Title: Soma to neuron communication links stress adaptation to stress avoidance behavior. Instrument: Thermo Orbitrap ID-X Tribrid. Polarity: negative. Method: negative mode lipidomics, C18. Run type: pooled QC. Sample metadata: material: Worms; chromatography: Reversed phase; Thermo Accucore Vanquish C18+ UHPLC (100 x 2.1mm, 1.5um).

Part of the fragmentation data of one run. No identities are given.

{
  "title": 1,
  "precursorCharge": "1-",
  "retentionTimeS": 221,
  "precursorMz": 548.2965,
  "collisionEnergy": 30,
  "data": [[84.0236,22],[121.0308,25],[269.2488,100],[466.2961,44]]
}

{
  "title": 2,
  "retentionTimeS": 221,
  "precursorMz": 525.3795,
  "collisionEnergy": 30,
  "data": [[57.0347,54],[59.0141,100],[61.3708,48],[78.5227,50]]
}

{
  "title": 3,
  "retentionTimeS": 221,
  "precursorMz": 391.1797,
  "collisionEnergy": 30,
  "data": [[59.0140,100],[77.7964,22],[349.4712,25],[357.8152,21]]
}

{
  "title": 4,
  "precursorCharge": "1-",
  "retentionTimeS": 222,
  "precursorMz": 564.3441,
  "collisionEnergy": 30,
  "data": [[115.0395,23],[188.0699,4],[198.9125,4],[269.2505,7],[309.2812,6],[312.6830,4],[564.3456,100]]
}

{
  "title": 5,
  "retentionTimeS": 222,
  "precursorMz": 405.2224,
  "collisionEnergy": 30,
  "data": [[59.0139,40],[60.0339,4],[130.0403,5],[283.2474,13],[313.2576,6],[405.2227,100]]
}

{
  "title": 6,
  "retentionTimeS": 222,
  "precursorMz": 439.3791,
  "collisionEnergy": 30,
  "data": [[59.0138,85],[205.8585,29],[381.3385,100],[395.2989,51]]
}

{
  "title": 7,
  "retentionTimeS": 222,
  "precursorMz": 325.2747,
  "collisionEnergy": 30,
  "data": [[121.9143,8],[212.0768,7],[325.2774,100]]
}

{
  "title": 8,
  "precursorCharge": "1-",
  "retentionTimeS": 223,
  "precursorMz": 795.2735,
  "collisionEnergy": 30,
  "data": [[86.3718,9],[100.9336,100],[153.5441,10],[158.9761,72],[192.4692,10],[666.4460,12]]
}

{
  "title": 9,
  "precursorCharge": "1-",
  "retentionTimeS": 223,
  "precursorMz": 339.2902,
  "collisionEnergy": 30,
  "data": [[339.2911,100],[339.3436,4]]
}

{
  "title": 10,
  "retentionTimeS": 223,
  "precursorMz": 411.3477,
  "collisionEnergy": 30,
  "data": [[59.0140,12],[66.8992,4],[215.8652,4],[393.3392,8],[411.3523,100]]
}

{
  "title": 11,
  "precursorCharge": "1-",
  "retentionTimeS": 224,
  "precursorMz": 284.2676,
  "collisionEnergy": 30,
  "data": [[59.0141,9],[63.0575,9],[76.8769,9],[284.2671,100]]
}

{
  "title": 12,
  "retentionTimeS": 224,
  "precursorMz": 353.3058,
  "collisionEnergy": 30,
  "data": [[55.0493,71],[59.0141,76],[90.1161,100]]
}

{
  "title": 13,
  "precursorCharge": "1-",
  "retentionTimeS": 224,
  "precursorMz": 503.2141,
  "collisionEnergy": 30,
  "data": [[55.9132,6],[59.0138,7],[61.9885,3],[87.0089,4],[412.0349,3],[419.1230,3],[503.2146,100]]
}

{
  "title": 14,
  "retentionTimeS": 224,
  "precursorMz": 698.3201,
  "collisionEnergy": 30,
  "data": [[197.0822,5],[471.9426,5],[569.4933,6],[698.3217,100]]
}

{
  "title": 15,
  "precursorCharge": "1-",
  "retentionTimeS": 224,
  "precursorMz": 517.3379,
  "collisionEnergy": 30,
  "data": [[59.0139,100],[113.4831,9],[175.1149,10],[481.5092,11]]
}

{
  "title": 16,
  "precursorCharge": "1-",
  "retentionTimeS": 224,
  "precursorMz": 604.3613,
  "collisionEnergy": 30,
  "data": [[98.0503,18],[129.8525,17],[143.0715,100],[281.2491,53],[604.3570,24]]
}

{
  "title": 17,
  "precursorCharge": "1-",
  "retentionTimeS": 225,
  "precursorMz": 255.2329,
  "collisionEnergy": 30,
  "data": [[255.1230,1],[255.1615,1],[255.1989,6],[255.2327,100],[255.2874,1],[255.3032,1]]
}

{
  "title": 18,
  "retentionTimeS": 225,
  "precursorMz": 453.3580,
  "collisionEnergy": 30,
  "data": [[59.0139,39],[76.9741,21],[277.2176,37],[286.7702,22],[360.1982,21],[453.3517,100]]
}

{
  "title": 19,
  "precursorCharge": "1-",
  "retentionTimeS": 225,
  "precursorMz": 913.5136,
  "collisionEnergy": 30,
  "data": [[139.5396,4],[207.3950,4],[277.2171,100],[567.7104,4],[913.5198,16]]
}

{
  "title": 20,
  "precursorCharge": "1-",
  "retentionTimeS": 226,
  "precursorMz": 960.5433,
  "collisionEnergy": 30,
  "data": [[119.8069,23],[121.3199,23],[163.2442,23],[263.9310,20],[281.2492,100],[926.5609,25]]
}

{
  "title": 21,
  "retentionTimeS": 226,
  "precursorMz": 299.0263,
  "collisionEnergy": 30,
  "data": [[59.0137,43],[87.0087,16],[239.2035,13],[253.2543,32],[282.9955,42],[299.0263,100]]
}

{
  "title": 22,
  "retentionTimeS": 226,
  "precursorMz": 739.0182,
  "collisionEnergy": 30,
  "data": [[115.0398,100],[266.9869,62],[281.2504,33],[286.9943,25],[295.2632,25],[391.0026,18],[417.9521,16],[604.3700,21]]
}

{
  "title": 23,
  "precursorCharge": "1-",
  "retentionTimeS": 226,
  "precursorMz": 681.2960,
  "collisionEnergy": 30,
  "data": [[96.8576,19],[103.0402,71],[119.9436,22],[127.0422,21],[295.2648,27],[445.0057,19],[653.2969,49],[681.3011,100]]
}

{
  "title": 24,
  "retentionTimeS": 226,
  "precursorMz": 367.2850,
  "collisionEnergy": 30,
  "data": [[59.0139,20],[105.9100,19],[323.2944,29],[367.2816,100]]
}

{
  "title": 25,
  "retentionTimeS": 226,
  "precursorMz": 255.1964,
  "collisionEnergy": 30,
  "data": [[255.1625,1],[255.1995,5],[255.2328,100]]
}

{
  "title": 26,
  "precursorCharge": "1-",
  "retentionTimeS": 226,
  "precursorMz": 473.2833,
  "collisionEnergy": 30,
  "data": [[59.0138,12],[87.0088,3],[127.0390,2],[147.8734,2],[473.2827,100]]
}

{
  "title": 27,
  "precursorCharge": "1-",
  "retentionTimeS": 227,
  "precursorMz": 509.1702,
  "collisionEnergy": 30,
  "data": [[59.0138,26],[163.1811,13],[245.7811,14],[330.9184,15],[425.0748,37],[491.4041,20],[493.1404,100],[494.1364,17],[509.1713,22]]
}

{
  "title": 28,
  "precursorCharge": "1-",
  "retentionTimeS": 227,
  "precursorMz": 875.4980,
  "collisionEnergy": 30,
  "data": [[239.2026,100],[267.2336,36],[578.8361,32]]
}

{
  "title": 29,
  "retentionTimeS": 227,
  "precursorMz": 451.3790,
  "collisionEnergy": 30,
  "data": [[57.0344,11],[291.0907,14],[373.1873,9],[407.3557,13],[451.3826,100]]
}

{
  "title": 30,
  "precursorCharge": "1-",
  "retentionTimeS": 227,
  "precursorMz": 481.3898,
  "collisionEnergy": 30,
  "data": [[59.0140,100],[73.0294,68],[106.8588,63],[167.8893,61],[314.7179,56],[460.9507,62]]
}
